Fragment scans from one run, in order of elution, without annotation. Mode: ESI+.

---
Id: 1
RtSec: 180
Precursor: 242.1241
mzs: [145.047,144.044,116.048]
intensities: [112,999,162]

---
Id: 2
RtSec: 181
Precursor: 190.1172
mzs: [176.106,164.107,163.123,150.090,148.110,146.059,144.044,136.111,128.061,120.080,118.064,116.049,108.080,100.070,99.067,98.059]
intensities: [37,221,49,139,59,30,106,41,31,35,35,74,36,83,999,95]

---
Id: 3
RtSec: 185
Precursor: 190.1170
mzs: [176.107,164.107,150.091,147.091,144.044,129.069,120.080,116.049,100.070,99.067,98.059]
intensities: [45,163,67,37,86,31,31,58,56,999,119]

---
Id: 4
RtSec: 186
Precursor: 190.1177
mzs: [164.107,150.090,148.111,147.092,144.044,130.065,120.080,116.049,100.071,99.067,98.059]
intensities: [129,86,31,32,94,36,48,46,61,999,122]

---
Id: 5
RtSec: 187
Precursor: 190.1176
mzs: [164.107,150.091,144.044,130.064,120.080,116.049,100.071,99.067,98.059]
intensities: [126,71,69,31,34,41,66,999,108]

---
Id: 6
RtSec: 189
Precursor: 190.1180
mzs: [164.107,150.091,148.111,144.044,116.048,100.070,99.067,98.059]
intensities: [105,64,32,68,34,40,999,106]

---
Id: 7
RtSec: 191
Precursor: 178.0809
mzs: [160.076,142.065,140.049,134.096,133.084,133.049,132.080,132.044,131.072,130.065,129.069,120.080,119.070,118.063,117.057,116.049,115.054,106.064,105.069,105.033,104.049,101.002]
intensities: [312,295,150,64,117,78,818,999,104,192,56,144,60,196,871,187,748,283,98,59,240,90]

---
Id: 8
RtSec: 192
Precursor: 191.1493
mzs: [164.107,150.091,148.112,144.044,120.080,116.049,100.070,99.067,98.059]
intensities: [135,92,53,56,36,39,61,999,123]

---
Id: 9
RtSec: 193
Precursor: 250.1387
mzs: [176.118,161.107,159.089,148.099,148.083,147.080,146.095,144.080,134.096,133.076,132.081,130.070,129.069,128.062,120.079,119.085,117.067,112.074,105.068,98.059,96.080,95.060]
intensities: [359,130,169,92,155,633,78,64,59,64,64,137,999,186,75,151,55,191,165,149,74,62]

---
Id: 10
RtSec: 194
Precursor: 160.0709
mzs: [155.061,154.065,144.044,143.073,142.065,140.049,135.089,133.047,132.081,132.044,130.065,129.070,128.062,118.064,117.057,116.049,115.053,108.067,105.070,104.048,103.053,102.045]
intensities: [302,210,208,202,212,346,285,144,177,999,462,552,907,445,674,398,961,154,148,410,239,183]

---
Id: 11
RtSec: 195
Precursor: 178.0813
mzs: [160.076,145.051,142.065,140.049,135.091,133.084,132.080,132.043,131.072,130.065,128.061,121.075,120.080,118.063,117.056,116.050,115.053,106.064,105.070,105.044,104.048,103.053]
intensities: [269,50,389,129,79,72,704,999,92,223,83,49,164,278,974,203,713,280,98,50,329,89]

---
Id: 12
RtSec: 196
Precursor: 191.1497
mzs: [164.107,150.091,148.111,144.044,116.049,100.071,99.067,98.059]
intensities: [116,68,70,87,46,58,999,122]

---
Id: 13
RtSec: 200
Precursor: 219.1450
mzs: [216.115,204.149,189.135,188.130,188.054,187.123,179.117,173.108,172.099,170.097,161.106,160.097,159.092,151.123,150.090,148.099,147.091,144.080,134.095,120.080,118.065,106.064]
intensities: [180,104,125,681,104,999,98,115,96,196,104,240,690,177,151,383,426,159,95,111,123,91]

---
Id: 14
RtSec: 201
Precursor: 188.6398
mzs: [176.106,164.107,163.121,163.087,150.091,148.110,148.085,144.044,136.112,135.091,130.065,128.061,120.080,118.065,117.056,116.048,115.053,108.080,106.065,100.071,99.066,98.059]
intensities: [70,294,48,54,165,66,60,253,67,43,80,56,43,53,71,146,70,65,54,58,999,65]

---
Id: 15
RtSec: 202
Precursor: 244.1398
mzs: [227.137,226.134,209.108,199.123,158.083,157.076,155.060,145.076,130.064,127.086,119.068,118.064]
intensities: [160,999,93,73,56,237,126,47,158,70,45,438]

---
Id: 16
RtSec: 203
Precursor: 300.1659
mzs: [284.148,283.144,259.191,253.171,241.097,230.100,229.097,227.156,213.102,212.106,211.125,210.128,201.102,195.092,184.075,179.118,165.103,162.092,150.091,129.101,128.080,98.095]
intensities: [54,384,61,53,159,158,999,54,40,61,55,71,32,42,38,61,36,38,39,36,52,45]

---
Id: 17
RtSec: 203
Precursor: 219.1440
mzs: [216.113,204.149,188.128,188.052,187.123,173.106,172.099,171.093,170.097,160.099,159.092,151.123,148.099,147.091,146.071,134.095,133.074,131.060,120.079,118.064,115.053,106.064]
intensities: [594,172,440,113,999,124,117,95,102,158,642,131,333,291,156,123,102,107,126,142,107,98]

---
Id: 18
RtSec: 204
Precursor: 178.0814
mzs: [164.107,160.076,150.091,142.065,140.049,136.111,136.075,133.083,133.048,132.080,132.044,131.072,130.065,120.080,118.063,117.057,116.050,115.054,106.064,105.069,104.049,103.054]
intensities: [259,301,74,406,113,86,119,99,99,777,999,71,210,179,248,794,215,691,266,128,270,102]

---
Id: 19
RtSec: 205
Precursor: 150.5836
mzs: [146.058,145.063,144.056,139.054,133.064,131.084,131.049,130.064,129.069,128.060,117.069,117.054,116.061,115.053,108.080,106.065,105.069,105.043,103.053,102.046,95.059,95.049]
intensities: [187,92,191,83,123,91,396,129,117,115,101,62,117,436,473,83,263,98,999,100,70,96]

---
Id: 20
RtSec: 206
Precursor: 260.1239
mzs: [242.118,214.123,201.073,200.108,199.059,178.087,173.042,172.076,170.098,167.085,160.035,156.101,140.106,132.080,130.067,129.069,128.062,124.075,123.090,120.079,115.055,98.060]
intensities: [487,233,626,183,222,190,999,254,278,227,179,437,218,203,313,629,257,701,174,192,517,447]

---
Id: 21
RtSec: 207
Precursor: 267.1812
mzs: [267.185,251.121,236.142,230.117,225.145,224.143,223.136,209.111,202.087,193.134,188.106,164.108,163.123,162.093,161.109,157.073,150.091,120.080,120.045,108.054,107.048,98.059]
intensities: [999,232,207,240,206,763,214,514,476,254,198,224,374,338,219,855,252,219,281,213,775,407]

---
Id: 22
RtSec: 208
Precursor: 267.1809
mzs: [251.123,248.128,236.143,230.118,225.146,224.143,223.136,209.111,202.086,164.107,163.123,162.092,157.074,150.091,149.107,134.095,124.075,120.080,120.043,108.054,107.048,98.059]
intensities: [151,121,194,201,192,999,182,287,289,214,268,256,406,122,106,119,108,133,190,162,380,285]

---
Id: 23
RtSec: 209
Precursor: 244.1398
mzs: [227.137,226.134,209.108,201.103,199.123,158.083,157.076,156.066,155.060,145.075,140.107,130.065,128.049,127.086,119.068,118.064,117.056]
intensities: [155,999,90,31,71,77,242,32,128,51,76,199,32,66,40,500,35]

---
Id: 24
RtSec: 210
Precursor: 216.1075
mzs: [188.118,188.054,187.122,175.075,173.041,164.127,163.123,149.107,146.071,144.080,135.091,128.062,124.076,122.084,121.076,120.080,119.059,117.057,115.054,104.048,103.053,99.091]
intensities: [999,533,618,331,331,841,448,248,694,420,310,341,411,282,374,452,254,293,333,902,250,390]

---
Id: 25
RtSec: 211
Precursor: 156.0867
mzs: [154.065,153.069,152.062,151.053,141.068,140.049,139.055,130.065,129.068,128.061,127.054,118.064,117.056,115.053,109.046,108.080,104.049,102.039]
intensities: [370,437,999,215,280,315,380,306,170,492,206,175,313,906,179,431,186,713]

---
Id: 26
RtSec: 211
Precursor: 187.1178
mzs: [165.109,163.123,163.086,149.105,146.096,144.044,143.071,135.093,130.064,129.068,124.076,123.090,120.080,118.065,116.049,115.053,104.049,103.053,100.069,99.067,98.060,95.059]
intensities: [63,79,133,97,67,639,73,91,71,78,61,64,67,109,346,254,318,76,68,999,138,82]

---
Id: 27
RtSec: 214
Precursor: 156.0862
mzs: [153.069,152.062,152.016,141.069,130.065,129.069,128.061,118.065,115.052,110.054,109.047,108.080,103.047,102.039]
intensities: [191,348,146,183,174,169,281,146,270,148,146,999,347,385]

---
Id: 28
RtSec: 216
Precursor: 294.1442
mzs: [294.147,267.152,253.170,231.113,228.157,227.154,210.128,209.120,206.097,203.118,187.122,162.091,149.106,142.086,140.070,136.075,134.096,129.068,120.079,111.055,110.070,104.048]
intensities: [197,83,67,100,60,999,134,61,83,156,62,68,65,97,73,381,164,95,77,111,108,156]

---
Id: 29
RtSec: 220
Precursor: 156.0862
mzs: [154.066,153.069,152.061,151.086,141.070,129.069,128.062,115.053,110.053,109.046,103.051,102.040,97.045]
intensities: [309,250,434,999,410,303,479,657,310,348,561,483,272]

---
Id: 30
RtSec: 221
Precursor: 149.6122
mzs: [147.090,144.080,135.092,134.083,134.005,133.076,131.049,129.069,128.060,128.050,125.005,123.091,121.075,119.073,115.053,109.075,108.079,107.047,104.055,103.053,100.074,97.010]
intensities: [167,137,256,183,238,158,384,280,133,128,130,171,300,130,146,125,323,343,170,999,175,222]

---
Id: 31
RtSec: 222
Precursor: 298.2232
mzs: [298.228,295.149,257.145,253.170,228.158,227.154,214.086,211.125,210.128,198.094,197.110,164.106,150.090,149.107,134.095,129.101,128.069,120.080,112.086,110.071,108.080,98.059]
intensities: [183,157,114,131,126,999,84,81,194,117,100,75,117,113,217,88,103,118,95,101,150,79]

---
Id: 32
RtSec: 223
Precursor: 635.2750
mzs: [592.294,591.291,573.283,394.223,393.217,312.179,311.175,309.196,268.190,267.185,224.143]
intensities: [117,325,79,69,389,48,276,146,179,999,43]

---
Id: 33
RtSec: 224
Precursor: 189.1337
mzs: [187.122,172.112,164.107,162.111,161.107,160.112,147.092,146.093,144.080,144.044,143.072,134.096,132.080,130.064,121.086,120.080,118.064,117.069,116.049,115.053,106.064,103.053]
intensities: [85,304,130,94,999,111,365,121,208,189,85,366,120,177,168,632,162,108,112,154,168,144]

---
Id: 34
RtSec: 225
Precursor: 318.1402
mzs: [318.144,274.155,268.189,256.144,229.105,227.153,227.125,226.123,217.134,198.129,183.101,175.109,165.090,159.092,151.086,142.064,136.099,135.098,134.096,117.069,115.053,96.067]
intensities: [202,99,48,273,48,70,90,300,92,55,63,111,208,146,93,60,49,91,999,169,67,68]

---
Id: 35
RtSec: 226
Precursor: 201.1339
mzs: [199.126,184.112,162.112,159.044,156.080,151.122,144.102,143.073,138.115,137.105,136.099,135.091,131.048,128.062,123.091,117.109,116.106,109.075,103.053,99.099,99.080,98.095]
intensities: [110,76,87,82,238,563,98,51,91,64,228,281,56,51,138,86,999,237,88,59,119,843]

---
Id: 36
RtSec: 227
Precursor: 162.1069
mzs: [157.080,156.081,155.060,152.089,151.086,135.092,134.096,130.067,129.068,128.062,123.090,123.056,122.082,121.075,120.081,117.056,116.055,115.053,108.080,105.069,103.053,96.079]
intensities: [177,232,234,293,316,186,194,253,470,567,396,196,224,193,326,250,280,538,251,226,999,246]

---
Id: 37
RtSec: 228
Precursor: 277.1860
mzs: [264.112,251.158,250.155,238.134,235.143,220.088,197.106,192.094,170.097,162.112,147.081,146.096,137.106,129.069,127.098,120.080,116.106,114.091,110.059,105.069,98.096,98.059]
intensities: [204,137,849,204,112,174,137,123,159,105,199,205,230,398,149,106,100,892,123,119,999,131]

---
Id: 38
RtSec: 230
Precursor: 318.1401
mzs: [318.145,277.152,276.150,257.148,256.144,234.103,230.165,227.124,226.122,220.145,218.130,217.134,198.127,183.100,165.090,159.092,151.086,142.065,135.099,134.096,117.069,115.053]
intensities: [191,160,795,72,370,249,184,111,345,134,122,155,74,75,305,188,133,71,99,999,195,83]

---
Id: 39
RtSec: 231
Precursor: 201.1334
mzs: [199.124,184.112,159.044,158.084,157.078,156.080,152.126,151.123,143.072,138.114,137.106,136.099,135.091,131.048,130.065,128.062,123.091,116.106,115.053,109.075,103.053,98.095]
intensities: [545,162,165,114,119,484,101,999,97,156,161,360,584,260,100,131,218,128,103,356,367,100]

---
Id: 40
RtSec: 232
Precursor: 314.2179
mzs: [276.149,268.189,267.185,256.145,236.143,234.103,230.165,227.154,227.125,226.123,225.147,224.143,223.136,220.144,217.134,198.128,196.112,165.089,159.092,151.087,134.096,117.069]
intensities: [241,219,999,150,93,55,80,43,42,274,157,759,131,42,119,65,52,110,69,101,381,68]

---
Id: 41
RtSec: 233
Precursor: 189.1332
mzs: [187.123,172.112,164.107,162.110,161.107,160.112,159.091,148.099,147.091,146.095,144.080,144.044,134.096,132.080,130.065,122.095,121.086,120.080,118.064,117.056,106.064,103.053]
intensities: [114,295,112,104,999,160,100,87,326,128,194,130,210,123,180,94,134,695,156,129,155,144]

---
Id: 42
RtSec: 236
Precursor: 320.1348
mzs: [277.153,276.149,235.106,234.102,233.095]
intensities: [200,999,37,205,43]

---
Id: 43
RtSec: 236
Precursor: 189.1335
mzs: [187.123,172.112,164.107,161.107,150.091,147.091,146.060,144.080,144.044,135.093,134.096,133.075,130.065,121.086,120.080,119.071,118.064,117.056,116.050,115.054,106.064,103.053]
intensities: [174,338,564,999,246,343,164,174,384,163,301,148,326,162,832,186,225,195,194,149,165,181]

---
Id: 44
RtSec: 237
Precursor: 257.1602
mzs: [250.159,240.139,239.154,236.144,222.128,212.143,211.123,209.108,188.107,183.092,182.095,182.081,181.076,179.082,170.097,168.080,167.073,165.139,156.101,154.065,130.066,115.056]
intensities: [865,999,362,314,327,409,502,597,787,458,327,288,978,301,393,483,498,355,619,631,312,450]

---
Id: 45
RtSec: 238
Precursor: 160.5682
mzs: [156.080,154.064,153.068,152.061,151.054,140.050,139.054,130.061,129.070,129.050,128.062,120.080,117.051,116.049,115.052,112.045,110.048,109.040,105.044,104.049,103.041,102.038]
intensities: [137,128,148,179,226,153,164,158,279,248,297,235,489,701,386,114,118,121,118,134,999,245]

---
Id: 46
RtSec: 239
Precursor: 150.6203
mzs: [149.106,147.091,144.080,143.072,136.098,135.091,130.064,129.068,128.061,124.038,123.091,122.082,121.075,117.069,115.053,109.076,107.059,105.068,105.044,103.053,96.043,95.059]
intensities: [760,184,315,353,521,401,464,190,249,241,343,193,939,394,705,246,377,183,197,999,446,333]

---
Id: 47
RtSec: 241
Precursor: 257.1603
mzs: [250.159,240.139,239.154,212.143,211.124,209.165,188.107,181.076,172.076,170.097,167.072,165.138,156.101,136.099,135.091,130.066,129.069,123.091,118.065,115.057,110.095,96.080]
intensities: [413,998,514,379,352,451,737,582,389,507,381,604,719,396,416,436,402,303,371,999,306,306]

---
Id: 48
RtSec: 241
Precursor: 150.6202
mzs: [149.107,147.092,144.081,137.105,136.099,135.091,134.060,131.049,130.064,124.039,123.091,122.081,121.075,117.069,109.075,108.079,108.067,106.065,103.053,96.079,96.043,95.059]
intensities: [795,195,381,236,968,342,175,311,230,513,245,177,700,163,176,322,226,245,999,204,593,382]

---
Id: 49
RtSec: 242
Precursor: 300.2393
mzs: [300.243,297.162,259.191,254.137,253.134,243.150,230.173,229.169,211.087,210.128,208.112,200.130,199.123,168.081,167.073,166.066,163.122,151.123,149.107,110.070,108.080,101.059]
intensities: [52,109,81,229,999,56,129,712,201,58,73,46,63,200,96,49,50,58,55,47,45,78]

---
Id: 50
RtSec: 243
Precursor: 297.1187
mzs: [254.136,253.134,230.171,229.170,223.088,211.127,211.087,210.127,208.112,200.130,168.081,167.073,166.065,163.123,149.107,129.102,120.080,114.054,110.071,101.059,96.044,95.059]
intensities: [185,999,48,292,35,42,221,61,48,33,198,59,39,46,58,38,76,47,45,72,55,32]

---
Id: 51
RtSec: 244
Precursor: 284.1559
mzs: [267.150,251.120,238.133,225.102,220.088,209.107,193.097,192.094,191.086,185.108,180.082,157.078,149.107,134.096,130.066,120.080,114.091,107.048,105.069,105.033,98.059,96.080]
intensities: [703,421,400,849,443,477,587,636,471,485,425,585,517,999,634,466,705,511,548,535,540,441]

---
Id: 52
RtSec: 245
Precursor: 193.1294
mzs: [193.133,176.107,165.109,164.107,163.087,150.091,149.108,148.111,146.060,136.112,136.075,135.091,134.096,132.080,128.050,120.080,118.064,116.048,115.054,108.080,105.069,98.059]
intensities: [177,142,140,999,100,424,164,73,84,154,88,126,116,91,112,150,103,77,75,115,110,73]

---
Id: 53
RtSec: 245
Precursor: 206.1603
mzs: [192.145,191.142,190.135,189.138,179.137,178.134,177.138,163.121,162.103,161.108,150.105,149.106,148.109,148.087,137.107,136.098,136.061,135.091,121.076,120.080,109.076,108.080]
intensities: [102,999,166,468,80,772,72,401,216,99,72,144,74,78,364,133,148,383,100,159,102,72]

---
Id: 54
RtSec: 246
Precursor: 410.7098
mzs: [410.715,409.188,407.188,371.219,364.238,340.197,326.222,323.178,306.149,283.179,265.085,263.103,252.102,235.108,229.110,219.081,202.122,129.101,128.070,127.087,121.084,120.080]
intensities: [80,98,86,134,242,68,75,224,135,111,166,119,256,152,70,105,74,208,215,67,77,999]

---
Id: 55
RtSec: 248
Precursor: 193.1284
mzs: [189.138,176.107,165.108,164.107,163.086,150.091,149.108,148.113,148.076,136.112,135.090,134.096,132.080,122.096,122.060,121.087,120.080,118.064,115.054,108.079,106.064,105.069]
intensities: [81,153,111,999,86,425,152,94,81,147,72,139,66,109,103,69,208,112,64,103,76,109]

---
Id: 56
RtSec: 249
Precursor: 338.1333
mzs: [323.139,321.183,320.179,303.153,301.072,276.125,275.121,275.093,273.170,264.138,256.144,250.122,226.122,216.104,215.124,214.122,174.088,162.091,141.102,129.069,120.080,114.054]
intensities: [120,212,999,236,150,121,784,319,109,125,224,116,348,144,136,611,259,153,168,267,172,104]

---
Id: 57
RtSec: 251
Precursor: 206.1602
mzs: [192.145,191.142,190.136,189.139,179.137,178.134,177.139,164.116,163.114,162.103,161.108,150.102,149.107,148.087,137.107,136.096,135.091,122.082,121.076,109.075,108.080,107.060]
intensities: [125,999,129,476,81,932,62,72,285,221,85,85,117,64,373,105,346,62,68,122,81,81]

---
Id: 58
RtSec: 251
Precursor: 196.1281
mzs: [193.134,178.122,176.107,164.107,163.099,150.127,150.090,149.083,148.112,148.075,136.111,135.103,134.096,122.095,122.059,121.087,120.080,108.080,107.084,107.071,106.064,105.069]
intensities: [164,536,142,711,143,730,324,271,206,99,171,408,579,684,98,606,999,326,227,198,380,213]

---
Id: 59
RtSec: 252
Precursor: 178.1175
mzs: [150.115,149.107,137.107,136.099,135.093,134.096,132.082,130.064,128.061,123.090,122.095,121.076,120.080,118.064,117.067,117.057,115.054,109.075,108.079,107.058,106.064,95.059]
intensities: [511,393,155,372,507,999,207,240,173,137,354,234,612,428,154,139,415,468,195,227,336,149]

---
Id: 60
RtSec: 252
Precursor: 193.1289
mzs: [178.123,176.107,164.107,163.098,151.129,150.127,150.091,149.083,148.111,148.075,140.071,136.111,135.103,134.096,122.095,121.087,120.080,108.080,107.084,107.072,106.064,105.069]
intensities: [521,128,999,143,106,834,402,309,185,104,105,172,365,491,648,646,989,301,238,170,441,232]

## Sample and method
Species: Photorhabdus or Xenorhabdus
Acquired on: impact
Preparation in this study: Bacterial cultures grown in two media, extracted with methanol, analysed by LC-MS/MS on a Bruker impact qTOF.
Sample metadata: method: Bruker impact qTOF LC-MS/MS; extract: methanol; material: bacterial culture extract
Study: PhotoXeno Thai screen
